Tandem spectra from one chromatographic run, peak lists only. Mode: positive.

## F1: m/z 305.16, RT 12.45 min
305.15	100.00
212.24	73.19
91.06	34.01
213.25	32.47
250.14	31.96
267.03	25.27
236.06	18.04
302.53	3.09

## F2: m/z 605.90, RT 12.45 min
200.95	100.00
226.95	72.31
265.96	61.47
158.96	60.79
336.94	33.79
368.91	24.33
239.97	23.65
241.00	22.63
135.00	21.29
282.32	20.95

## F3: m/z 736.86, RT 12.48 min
226.96	100.00
362.92	51.46
446.88	39.33
277.93	30.96
430.92	29.30
329.93	25.51
326.90	25.10
530.88	25.10
566.91	25.10
606.94	24.68

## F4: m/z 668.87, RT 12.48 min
226.95	100.00
430.92	21.73
396.92	17.42
310.93	15.34
336.92	13.28
404.93	13.10
380.92	12.93
668.60	12.93
135.00	11.55
362.93	11.21

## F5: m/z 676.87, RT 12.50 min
226.95	100.00
336.93	85.06
200.95	81.79
404.92	81.79
472.91	80.37
401.93	79.88
265.96	71.97
474.95	50.93
227.95	39.26
158.97	34.11

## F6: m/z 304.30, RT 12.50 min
212.24	100.00
164.11	98.44
91.05	83.06
304.30	72.31
276.13	53.86
302.51	24.61

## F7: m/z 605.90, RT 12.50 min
226.95	100.00
336.93	76.03
265.96	57.47
200.96	42.97
158.97	30.44
197.98	26.34
294.94	21.59
266.97	21.17
404.92	19.43
605.50	17.49

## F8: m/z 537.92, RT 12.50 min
200.95	100.00
129.99	65.38
226.95	56.74
158.96	56.05
265.97	39.79
197.98	38.75
536.41	24.91
398.89	21.80
266.97	21.45
403.85	20.76

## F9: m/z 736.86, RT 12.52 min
226.95	100.00
382.31	36.23
430.91	33.79
472.91	33.79
312.91	23.69
422.88	23.69
634.88	23.69
734.56	22.30
265.11	21.95
158.96	21.61

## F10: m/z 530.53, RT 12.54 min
530.53	100.00
226.95	72.36
158.96	39.01
264.90	29.54
268.96	27.66
221.08	26.90
200.95	25.39
235.10	22.73
328.24	21.59
257.08	20.08

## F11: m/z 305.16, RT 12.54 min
305.16	100.00
91.07	29.96
91.05	28.20
305.20	26.44
212.24	23.79
170.09	16.30
277.17	11.46
284.99	7.05
212.27	5.73
130.49	2.64

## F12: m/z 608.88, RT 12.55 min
200.95	100.00
336.93	22.12
135.00	21.67
265.96	18.51
226.95	15.80
362.92	15.80
268.97	15.58
270.98	15.34
197.08	13.77
202.96	12.87

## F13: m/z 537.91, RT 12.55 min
200.95	100.00
129.99	70.12
265.97	48.29
226.95	27.73
158.97	23.05
145.03	21.80
230.93	21.80
336.92	19.63
449.21	19.01
419.20	18.38

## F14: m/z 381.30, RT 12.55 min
107.97	100.00
150.13	51.37
158.96	50.44
381.16	50.44
195.10	47.71
175.04	46.78
355.20	46.78
174.93	43.12
216.04	37.62
322.09	36.69

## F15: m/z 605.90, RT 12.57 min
200.95	100.00
265.96	63.82
226.95	53.12
197.99	46.29
129.99	37.38
158.97	34.42
603.42	31.76
230.92	22.85
335.12	19.58
389.89	18.69

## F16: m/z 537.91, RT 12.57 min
200.95	100.00
265.96	92.53
129.99	49.44
197.97	38.94
254.28	38.57
226.95	37.08
298.92	33.33
158.97	30.35
263.12	23.22
340.06	21.73

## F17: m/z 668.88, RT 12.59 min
226.95	100.00
158.97	58.25
336.92	56.30
362.93	41.26
667.35	39.79
270.97	35.42
498.91	35.42
181.09	34.47
294.94	32.52
305.18	30.10

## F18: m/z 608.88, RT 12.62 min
200.95	100.00
270.98	22.77
265.97	20.64
226.95	17.75
158.97	15.03
249.16	14.72
129.99	13.20
337.93	11.38
189.15	10.32
282.34	10.02

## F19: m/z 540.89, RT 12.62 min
200.95	100.00
129.99	33.72
135.00	27.44
226.95	25.81
230.92	18.14
158.96	17.21
232.92	16.75
541.11	13.72
540.87	13.49
244.05	12.32

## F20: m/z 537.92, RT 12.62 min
200.95	100.00
535.34	58.15
158.97	41.48
226.95	34.50
282.32	32.93
298.93	27.91
226.96	25.20
483.28	25.20
221.98	24.04
336.92	20.54

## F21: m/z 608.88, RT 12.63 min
200.95	100.00
265.96	38.23
226.96	34.84
270.98	27.83
135.00	24.95
336.93	20.64
158.96	17.24
197.98	15.62
202.99	12.74
130.99	12.39

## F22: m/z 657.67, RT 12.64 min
150.13	100.00
151.13	24.27
226.95	10.22
200.95	9.92
591.49	9.63
404.92	7.96
336.93	7.66
362.93	7.07
591.53	6.68
298.91	6.29

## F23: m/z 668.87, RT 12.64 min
226.95	100.00
158.97	70.07
668.62	34.30
362.93	33.20
634.89	28.10
311.92	23.00
602.22	23.00
474.94	22.63
326.06	20.80
336.93	19.70

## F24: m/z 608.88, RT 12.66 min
200.95	100.00
336.93	53.08
226.95	42.07
265.97	21.77
362.92	17.85
266.97	17.60
222.08	14.43
406.89	13.70
197.98	13.21
608.53	13.21

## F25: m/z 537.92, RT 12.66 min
200.95	100.00
197.98	85.69
129.99	65.87
265.96	48.10
158.96	29.27
254.29	27.51
535.47	26.83
282.32	25.10
226.95	24.39
256.27	19.86

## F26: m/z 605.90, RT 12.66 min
200.95	100.00
226.95	69.04
265.96	65.09
158.97	35.86
129.99	30.71
603.38	17.93
201.97	16.71
427.86	16.47
585.28	14.25
267.96	13.76

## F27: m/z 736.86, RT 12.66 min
226.96	100.00
381.31	34.62
702.86	34.62
430.92	31.96
362.93	28.10
294.94	26.93
470.08	18.93
566.89	18.93
551.94	17.46
298.97	16.56

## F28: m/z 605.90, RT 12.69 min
200.95	100.00
226.95	50.54
265.96	43.41
249.16	22.89
336.93	17.93
158.97	16.20
230.93	15.33
268.97	13.17
329.24	13.17
362.18	12.96

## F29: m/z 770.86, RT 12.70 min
226.95	100.00
430.92	42.75
362.93	42.50
294.94	14.48
158.97	8.77
150.13	8.35
363.93	8.35
498.90	6.56
227.95	5.96
384.21	5.36

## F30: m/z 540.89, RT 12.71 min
200.95	100.00
158.97	38.04
226.96	31.54
135.00	29.30
221.97	18.03
132.98	17.47
129.99	16.61
539.32	16.61
209.08	16.33
263.16	15.49

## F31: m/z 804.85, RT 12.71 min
226.95	100.00
362.93	42.72
430.92	35.69
158.96	33.47
378.94	31.71
563.37	29.52
292.22	28.64
566.92	27.32
741.14	26.44
531.89	26.00

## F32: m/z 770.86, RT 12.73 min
226.95	100.00
362.93	52.88
430.92	39.01
158.96	18.37
294.94	15.47
265.97	10.28
498.91	9.75
363.94	8.79
431.92	6.94
258.11	5.80

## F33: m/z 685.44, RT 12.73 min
226.95	100.00
685.44	63.09
362.92	24.60
158.96	21.36
281.94	21.03
136.11	20.39
352.90	20.39
353.06	20.39
333.91	20.07
287.08	19.42

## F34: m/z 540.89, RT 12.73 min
200.95	100.00
135.00	30.81
129.99	19.91
270.98	18.73
174.94	18.48
226.95	16.82
405.92	16.82
158.97	16.59
197.98	16.11
504.33	16.11

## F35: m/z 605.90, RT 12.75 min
200.95	100.00
226.95	45.95
129.99	26.37
265.97	23.75
603.40	19.85
221.98	19.58
227.93	19.06
135.01	17.75
268.96	16.71
446.90	16.71

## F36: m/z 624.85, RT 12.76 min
226.95	100.00
216.92	47.97
158.97	32.10
294.94	30.88
200.96	29.66
622.03	28.47
284.93	26.42
336.94	26.42
468.54	25.61
300.94	23.17

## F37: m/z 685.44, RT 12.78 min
685.44	100.00
226.96	78.27
672.94	37.82
683.44	36.96
265.96	33.47
158.96	31.74
385.18	28.27
624.90	27.83
362.94	26.95
336.93	25.66

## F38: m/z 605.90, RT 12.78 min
200.95	100.00
265.96	64.99
226.95	56.30
266.96	22.90
240.94	22.36
336.93	20.26
129.99	20.00
167.07	19.21
197.98	17.90
294.95	16.32

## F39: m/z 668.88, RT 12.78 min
226.95	100.00
158.96	55.08
362.93	42.72
394.89	36.57
396.89	33.91
668.62	31.71
530.89	30.83
430.91	30.40
498.90	29.52
626.34	29.52

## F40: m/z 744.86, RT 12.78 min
472.90	100.00
404.92	56.74
540.90	47.75
336.93	38.21
430.93	34.03
401.94	27.76
469.95	26.56
226.95	25.68
473.90	25.07
265.97	23.28

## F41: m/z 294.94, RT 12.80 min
90.98	100.00
158.97	69.34
180.97	55.66
112.13	44.36
175.12	28.22
138.99	24.19

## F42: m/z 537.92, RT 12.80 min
200.95	100.00
197.98	79.64
265.97	64.36
158.96	43.97
129.99	40.75
374.96	36.57
207.03	31.47
135.11	30.57
437.49	29.17
255.29	28.25

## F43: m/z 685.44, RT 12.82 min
685.44	100.00
683.42	41.53
226.95	38.13
430.92	35.18
200.95	33.47
403.12	24.57
223.10	24.16
278.97	24.16
434.88	24.16
227.96	23.73

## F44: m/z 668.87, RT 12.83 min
226.95	100.00
566.91	57.42
362.93	46.29
227.96	34.30
364.94	30.18
430.91	29.76
328.91	26.86
181.09	25.20
535.56	24.79
281.10	23.56

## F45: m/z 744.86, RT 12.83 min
226.95	100.00
472.90	95.36
404.92	94.82
540.90	64.94
200.95	53.08
430.92	49.49
336.92	46.90
407.94	46.90
473.91	44.85
401.94	38.67

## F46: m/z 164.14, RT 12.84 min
135.11	100.00
134.10	55.13
148.11	25.46
136.11	22.88
149.12	22.30
120.08	19.71
121.09	14.82
164.15	12.37
135.13	11.22
92.05	9.93

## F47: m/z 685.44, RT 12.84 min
685.44	100.00
226.95	36.79
158.97	24.84
242.94	21.39
298.92	18.87
683.41	18.87
200.95	18.55
430.95	18.55
272.14	18.24
235.14	17.92

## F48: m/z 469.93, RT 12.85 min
129.99	100.00
158.97	71.88
200.95	56.59
132.99	32.13
182.15	28.10
103.01	24.08
266.98	23.72
360.18	22.63
279.16	20.43
197.97	20.07

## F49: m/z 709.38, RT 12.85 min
226.95	100.00
200.96	40.41
243.94	34.84
709.38	32.32
597.50	31.32
242.93	29.81
255.10	29.30
326.90	28.78
409.18	28.78
530.31	27.78

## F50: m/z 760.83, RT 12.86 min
226.95	100.00
420.88	32.69
352.90	30.05
200.96	28.86
693.57	25.73
184.08	24.52
216.93	22.60
218.92	21.63
594.93	17.79
265.97	17.55

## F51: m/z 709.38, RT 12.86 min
709.38	100.00
378.92	56.20
217.08	54.54
354.89	53.71
281.15	52.88
226.95	52.05
709.51	52.05
615.89	51.22
228.95	50.39
231.09	49.58

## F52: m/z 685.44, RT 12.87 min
685.44	100.00
683.42	83.79
226.95	81.64
158.97	63.23
242.93	52.44
265.98	40.55
200.95	39.45
135.00	34.06
122.98	33.52
150.13	33.52

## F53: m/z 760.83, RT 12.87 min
226.95	100.00
184.07	52.98
158.97	33.06
352.90	30.91
362.93	28.49
488.87	24.73
505.87	22.58
422.89	21.51
336.92	20.70
265.96	19.36

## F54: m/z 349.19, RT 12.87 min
349.19	100.00
349.23	23.65
120.09	23.25
291.16	23.25
142.96	20.94
235.13	17.83
305.19	13.56
349.28	7.75
304.19	6.59
164.94	5.81

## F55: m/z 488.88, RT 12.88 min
487.36	100.00
216.92	66.11
158.96	65.53
218.93	57.47
226.96	55.76
230.93	50.00
135.01	41.94
486.40	29.88
283.09	29.32
487.31	29.32

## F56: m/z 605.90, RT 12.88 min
265.96	100.00
200.95	75.93
226.95	54.44
336.92	54.44
404.92	52.59
158.97	40.75
401.94	31.47
294.95	27.78
605.74	23.33
399.25	22.96

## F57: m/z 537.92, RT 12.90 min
200.95	100.00
197.97	87.06
129.99	68.51
158.96	56.93
265.96	54.15
226.95	30.57
281.08	30.10
502.81	29.64
297.03	29.17
401.19	28.71

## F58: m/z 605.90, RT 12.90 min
200.95	100.00
226.95	56.05
265.96	40.72
158.96	23.24
129.99	20.25
605.65	13.85
335.95	13.65
227.96	13.43
514.92	13.00
273.19	12.37

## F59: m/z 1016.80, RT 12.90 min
226.95	100.00
430.91	60.11
469.93	59.52
362.92	57.03
401.93	56.45
744.86	55.22
634.89	47.85
200.95	47.24
537.92	46.02
223.10	45.41

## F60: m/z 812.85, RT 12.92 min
150.13	100.00
226.95	78.96
336.93	46.31
200.95	41.06
404.92	37.38
270.98	33.94
430.92	30.79
540.89	30.79
151.13	27.37
362.93	24.48

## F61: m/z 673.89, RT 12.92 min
336.93	100.00
401.94	98.29
265.97	88.33
226.95	83.54
200.95	62.35
362.93	58.45
472.91	47.61
430.92	38.09
158.96	37.67
404.91	34.64

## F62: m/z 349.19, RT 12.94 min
349.18	100.00
197.09	17.80
150.13	15.66
160.04	15.66
221.12	15.31
257.27	12.82
349.02	12.46
347.16	9.97
233.18	6.76
292.70	5.34

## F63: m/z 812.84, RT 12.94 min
150.13	100.00
540.89	27.49
430.92	17.72
135.10	15.95
472.91	15.95
608.88	15.43
498.89	13.65
566.90	12.77
226.95	12.23
677.95	12.23

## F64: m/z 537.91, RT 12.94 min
200.95	100.00
158.97	51.95
283.33	28.54
197.98	27.12
265.97	24.01
149.10	20.06
209.12	18.92
335.11	18.08
436.20	17.24
294.94	16.66

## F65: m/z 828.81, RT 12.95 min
226.95	100.00
420.88	45.31
158.96	31.57
362.93	31.57
352.90	24.38
422.88	19.69
174.94	19.07
685.56	19.07
265.97	18.75
430.92	18.43

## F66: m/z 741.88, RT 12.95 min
265.96	100.00
226.95	93.02
336.93	89.36
381.29	46.31
294.94	41.80
333.95	37.70
401.94	37.30
165.06	29.52
506.88	27.88
362.93	25.42

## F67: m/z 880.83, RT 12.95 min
226.96	100.00
676.87	52.78
158.96	48.61
608.88	48.14
609.88	48.14
540.89	45.83
430.91	38.89
336.93	35.64
401.94	34.25
265.96	31.47

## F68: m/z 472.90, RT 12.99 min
200.95	100.00
129.99	59.52
226.96	44.65
436.27	44.65
132.99	42.26
197.97	42.26
135.00	33.33
201.95	30.96
473.17	30.96
261.15	29.76

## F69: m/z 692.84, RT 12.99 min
226.95	100.00
216.92	36.89
200.95	36.30
242.93	30.83
404.91	24.21
559.47	21.62
294.94	21.03
434.90	20.75
243.96	18.15
333.25	17.29

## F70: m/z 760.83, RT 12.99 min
226.95	100.00
158.96	89.36
200.95	55.66
420.88	47.07
184.08	45.70
216.92	37.79
270.98	34.01
336.93	29.20
352.90	28.52
469.92	28.17

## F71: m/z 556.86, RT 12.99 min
226.95	100.00
158.96	45.51
217.94	37.94
200.95	36.55
216.93	36.21
534.34	25.17
556.56	25.17
230.93	24.83
255.30	22.75
254.29	22.07

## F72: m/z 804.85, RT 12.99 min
226.95	100.00
430.91	39.11
420.89	24.94
294.94	23.10
709.16	20.47
530.86	20.21
702.87	18.90
567.88	18.64
770.86	18.64
228.97	17.32

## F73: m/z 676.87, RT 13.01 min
336.93	100.00
404.92	98.68
226.95	64.94
472.90	46.24
270.98	43.95
362.93	43.60
430.92	43.29
474.94	37.38
333.97	31.81
200.95	28.20

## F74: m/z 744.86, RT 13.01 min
336.93	100.00
200.95	63.77
270.98	57.96
226.95	43.97
404.91	37.92
540.90	18.12
311.93	16.66
410.20	16.43
709.39	16.43
242.93	16.19

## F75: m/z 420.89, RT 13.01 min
226.95	100.00
216.92	64.36
158.96	50.98
380.22	31.69
218.91	30.20
227.96	29.71
208.95	25.24
217.12	23.27
219.04	22.78
321.14	21.78

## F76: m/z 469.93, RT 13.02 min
200.96	100.00
226.95	60.79
265.96	43.65
467.81	41.43
158.98	40.89
467.76	38.11
132.98	35.91
271.07	34.25
237.97	32.06
336.92	31.49

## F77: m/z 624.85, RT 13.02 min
226.95	100.00
216.92	32.89
218.92	30.86
366.90	29.96
200.95	20.95
158.97	18.24
265.97	16.66
302.89	15.99
624.62	15.99
282.32	15.54

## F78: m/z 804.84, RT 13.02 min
226.95	100.00
430.92	33.54
362.92	22.90
265.97	11.86
405.92	11.86
443.29	11.86
540.89	11.45
757.80	11.45
266.11	10.84
499.84	10.84

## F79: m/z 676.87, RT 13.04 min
336.93	100.00
226.95	67.97
404.91	54.59
265.96	45.14
270.98	43.04
200.96	39.89
472.90	35.69
406.95	28.34
294.94	22.31
362.93	21.00

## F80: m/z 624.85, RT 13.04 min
226.95	100.00
216.92	84.47
200.96	66.02
158.97	60.21
218.92	26.54
226.99	21.03
366.91	20.39
129.99	20.07
502.89	19.09
354.90	18.77

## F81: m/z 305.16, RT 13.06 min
212.24	100.00
305.16	91.50
261.14	44.07
91.06	43.21
136.11	43.21
305.21	38.13
291.16	37.28
92.06	35.60
283.05	31.35
282.04	29.66

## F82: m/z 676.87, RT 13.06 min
336.93	100.00
404.92	85.45
200.95	42.07
226.96	38.84
447.91	35.91
472.90	30.10
265.97	26.54
474.95	23.62
401.93	22.97
270.98	22.66

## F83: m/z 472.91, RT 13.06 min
135.00	100.00
200.95	90.43
240.93	43.12
367.16	37.13
174.96	34.13
208.95	31.74
330.88	31.74
471.34	31.74
242.93	31.13
345.20	29.93

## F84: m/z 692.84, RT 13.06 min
226.95	100.00
216.93	71.00
158.96	62.40
354.89	37.57
352.90	37.26
502.89	36.62
362.93	35.03
420.89	29.30
200.95	27.71
336.93	25.17

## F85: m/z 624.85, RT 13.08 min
226.95	100.00
216.92	59.81
200.96	45.75
158.97	30.52
286.04	22.77
367.90	22.52
404.92	22.28
366.91	19.62
501.79	16.22
227.95	15.98

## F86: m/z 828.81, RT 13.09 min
226.95	100.00
430.91	43.53
352.90	38.50
362.92	34.52
420.89	33.81
472.90	29.13
294.94	27.34
498.91	27.34
336.93	26.98
284.92	24.10

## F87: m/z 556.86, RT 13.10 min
226.95	100.00
158.96	99.61
216.93	87.45
200.96	44.12
218.92	33.08
230.93	25.10
366.91	25.10
362.92	24.72
554.38	24.33
298.92	23.19

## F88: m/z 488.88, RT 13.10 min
158.96	100.00
150.13	40.60
208.96	40.60
298.91	39.60
140.96	37.62
226.95	34.64
216.92	32.35
141.96	22.44
298.93	21.45
162.95	20.13

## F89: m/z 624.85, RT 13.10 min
226.95	100.00
216.92	50.39
158.96	27.76
367.92	20.64
336.92	18.92
520.57	17.93
284.91	16.71
524.88	16.71
200.95	16.47
502.91	16.47

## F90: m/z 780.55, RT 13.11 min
780.56	100.00
226.95	96.83
158.96	46.02
336.92	40.31
597.49	36.50
721.48	36.18
434.90	26.03
598.50	26.03
200.96	25.39
362.93	25.39

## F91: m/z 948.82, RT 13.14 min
226.95	100.00
608.88	38.99
540.89	38.21
472.91	30.66
336.93	25.78
158.96	19.65
430.92	17.76
362.93	14.78
498.90	14.31
541.89	13.83

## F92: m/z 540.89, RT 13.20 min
200.95	100.00
158.97	12.30
226.95	10.82
135.00	9.33
310.93	7.57
336.94	7.07
175.96	4.81
218.96	4.60
227.13	4.46
458.94	4.39

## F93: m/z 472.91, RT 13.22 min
200.95	100.00
174.95	25.46
129.99	23.01
352.07	19.63
248.93	19.32
260.91	18.71
298.88	18.71
328.83	18.71
332.83	18.10
239.13	17.79

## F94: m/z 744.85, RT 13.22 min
336.93	100.00
226.95	68.51
404.92	59.81
200.95	52.98
158.97	35.82
362.93	28.78
294.94	20.29
184.07	17.81
430.91	16.56
337.94	15.94

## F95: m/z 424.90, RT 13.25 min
220.94	100.00
250.94	53.08
214.92	47.24
392.86	33.98
369.23	24.27
365.95	23.30
90.98	22.66
306.91	22.01
343.90	21.36
184.07	21.03

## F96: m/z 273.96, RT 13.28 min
140.92	100.00
158.93	90.62
176.94	47.00
228.85	30.44
212.95	26.15
250.94	26.15
174.90	21.83
186.93	21.34
232.93	20.14
170.93	18.95

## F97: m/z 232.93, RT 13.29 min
140.92	100.00
158.93	76.71
96.93	46.26
176.94	45.07
194.95	38.21
112.92	34.33
130.93	31.93
204.95	26.27
200.95	22.39
161.93	21.50

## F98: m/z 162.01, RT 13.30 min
135.10	100.00
101.95	81.54
134.94	77.69
140.96	65.38
146.10	54.64
116.94	53.86
93.01	52.29
158.97	52.29
134.09	45.39
124.95	43.85

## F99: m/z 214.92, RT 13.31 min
140.92	100.00
158.93	82.67
170.96	56.01
112.92	48.44
200.95	36.01
155.92	32.89
134.95	29.32
134.93	26.66
154.95	25.78
159.94	25.78

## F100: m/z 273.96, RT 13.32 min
140.92	100.00
158.93	99.12
222.95	66.21
176.94	54.49
214.92	51.81
204.93	45.48
216.92	40.55
186.92	38.75
114.92	37.84
192.94	37.84

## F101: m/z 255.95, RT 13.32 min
158.93	100.00
140.92	66.02
176.94	44.17
112.92	23.80
213.93	22.08
230.94	19.91
229.92	16.66
224.45	16.46
194.95	16.02
251.36	15.59

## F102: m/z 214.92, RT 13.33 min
158.93	100.00
130.93	55.52
174.43	55.13
112.92	49.22
191.94	49.22
198.91	35.82
170.97	30.71
176.94	29.13
102.04	28.74
194.95	26.78

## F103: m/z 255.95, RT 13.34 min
158.93	100.00
176.94	80.42
140.92	69.43
154.91	35.77
112.92	29.49
183.90	20.89
176.91	20.36
183.93	20.36
233.44	20.10
96.92	19.32

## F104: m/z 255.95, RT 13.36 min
158.93	100.00
140.92	52.78
231.94	39.36
221.93	34.40
186.42	28.27
194.91	27.12
176.94	26.54
198.91	24.49
182.92	23.62
195.93	23.03

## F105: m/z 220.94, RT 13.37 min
116.93	100.00
158.97	55.57
134.94	53.86
158.93	52.59
170.96	48.71
140.96	48.29
208.87	37.60
176.98	36.74
176.93	35.47
135.91	29.49

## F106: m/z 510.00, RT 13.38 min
484.83	100.00
430.84	63.48
409.85	62.70
411.81	60.30
363.16	58.74
392.86	58.74
305.42	57.96
381.88	57.13
367.32	56.35
458.11	56.35

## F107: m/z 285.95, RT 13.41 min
234.94	100.00
216.93	88.04
269.92	71.88
198.92	68.21
165.91	57.28
262.93	54.15
252.95	50.00
170.96	40.62
175.93	39.58
245.92	39.58

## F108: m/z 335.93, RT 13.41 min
227.89	100.00
258.88	89.40
294.90	82.03
206.93	73.54
276.89	69.82
330.92	59.28
198.91	57.13
273.39	46.56
259.88	43.38
311.93	40.75

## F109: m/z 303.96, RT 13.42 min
262.92	100.00
216.92	71.14
258.92	67.29
254.92	60.89
229.19	52.59
240.88	50.63
225.94	50.00
253.92	48.71
178.93	47.44
289.91	47.44

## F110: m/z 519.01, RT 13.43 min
451.50	100.00
406.12	57.42
395.49	56.74
368.49	50.68
339.48	50.00
433.87	50.00
414.76	48.66
409.47	45.95
507.50	45.95
259.02	45.26

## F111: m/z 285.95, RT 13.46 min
252.94	100.00
216.92	77.10
271.91	74.80
198.91	74.02
226.90	74.02
265.37	69.48
269.93	68.70
215.94	64.11
247.38	61.82
160.93	60.30

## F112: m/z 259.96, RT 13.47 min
236.95	100.00
200.93	91.75
218.94	57.57
212.92	54.49
134.94	52.05
234.95	45.87
194.91	43.12
152.96	31.71
216.95	31.71
202.93	31.37

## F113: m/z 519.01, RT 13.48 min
395.51	100.00
480.49	58.79
395.48	58.01
133.09	57.28
321.11	54.20
447.84	53.47
368.46	51.17
455.28	51.17
424.49	50.39
475.80	50.39

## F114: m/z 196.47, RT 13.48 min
174.97	100.00
138.95	93.26
134.94	50.49
152.95	49.05
103.01	39.43
152.05	36.06
171.96	35.57
171.46	35.11
178.94	35.11
169.93	33.64

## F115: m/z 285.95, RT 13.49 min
261.92	100.00
226.91	96.44
198.92	87.84
216.93	80.71
252.95	79.30
280.94	62.84
224.89	56.45
234.94	54.98
269.93	53.56
251.93	52.15

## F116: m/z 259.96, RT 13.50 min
236.95	100.00
218.94	76.81
200.93	44.75
198.92	38.01
234.94	30.47
202.93	29.37
200.95	19.68
171.98	18.32
212.92	18.05
217.92	18.05

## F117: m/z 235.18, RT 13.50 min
200.95	100.00
191.94	79.64
210.96	71.88
194.95	44.31
177.45	43.70
179.97	43.12
201.95	43.12
216.94	42.50
171.93	41.31
188.14	41.31

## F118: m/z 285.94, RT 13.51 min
262.93	100.00
242.93	86.04
280.94	75.83
232.93	71.48
244.92	63.43
260.91	60.21
230.94	59.67
207.92	41.41
243.41	40.33
166.93	39.79

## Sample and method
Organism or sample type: Homo sapiens
Acquired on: maXis
Study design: Mucus samples from cystic fibrosis patients (paired lung and sinus), non-CF sinusitis patients and healthy controls were profiled by LC-MS/MS. The design allows comparing sample site (lung vs sinus) within patients.
Preparation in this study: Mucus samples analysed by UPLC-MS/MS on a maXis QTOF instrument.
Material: sinus mucus
Study: CF sinusitis samples
Keywords: cystic fibrosis, sinusitis, sputum
